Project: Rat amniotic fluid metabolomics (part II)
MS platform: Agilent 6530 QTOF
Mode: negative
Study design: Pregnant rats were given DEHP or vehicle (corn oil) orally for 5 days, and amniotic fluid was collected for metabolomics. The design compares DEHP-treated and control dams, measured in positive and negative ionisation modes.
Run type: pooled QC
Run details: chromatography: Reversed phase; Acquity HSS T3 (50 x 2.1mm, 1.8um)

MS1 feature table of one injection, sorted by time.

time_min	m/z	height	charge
19.72	495.297	9.5e3	1
19.73	425.202	1.8e3	-
19.75	353.233	1.9e3	-
19.76	615.244	7.1e3	1
19.76	649.207	2.4e3	1
19.76	681.218	2.2e3	1
19.76	248.962	2.0e3	-
19.78	343.994	2.0e3	-
19.78	280.622	2.0e3	-
19.79	129.936	2.1e3	-
19.80	505.248	2.8e3	1
19.81	529.268	2.5e3	1
19.82	433.260	3.0e3	1
19.83	337.238	4.9e3	1
19.84	367.199	1.8e3	1
19.85	346.142	1.7e3	-
19.85	604.326	1.5e3	-
19.86	345.134	8.3e3	-
19.86	570.297	4.1e3	1
19.86	335.105	3.0e3	-
19.86	648.314	2.4e3	1
19.86	371.199	1.9e3	1
19.86	812.479	1.5e3	-
19.86	271.064	1.5e3	-
19.87	301.096	2.1e3	-
19.87	300.067	1.9e3	-
19.87	815.567	1.8e3	1
19.87	248.960	1.7e3	-
19.87	542.331	1.6e3	1
19.88	611.289	2.8e3	1
19.88	604.203	2.7e3	1
19.88	651.484	2.6e3	1
19.90	134.887	2.6e3	-
19.91	641.355	2.8e3	-
19.93	492.276	2.0e3	-
19.95	304.914	2.4e3	-
19.97	361.238	4.5e3	1
19.98	359.220	3.3e3	-
19.98	102.956	2.7e3	-
19.98	371.199	2.3e3	1
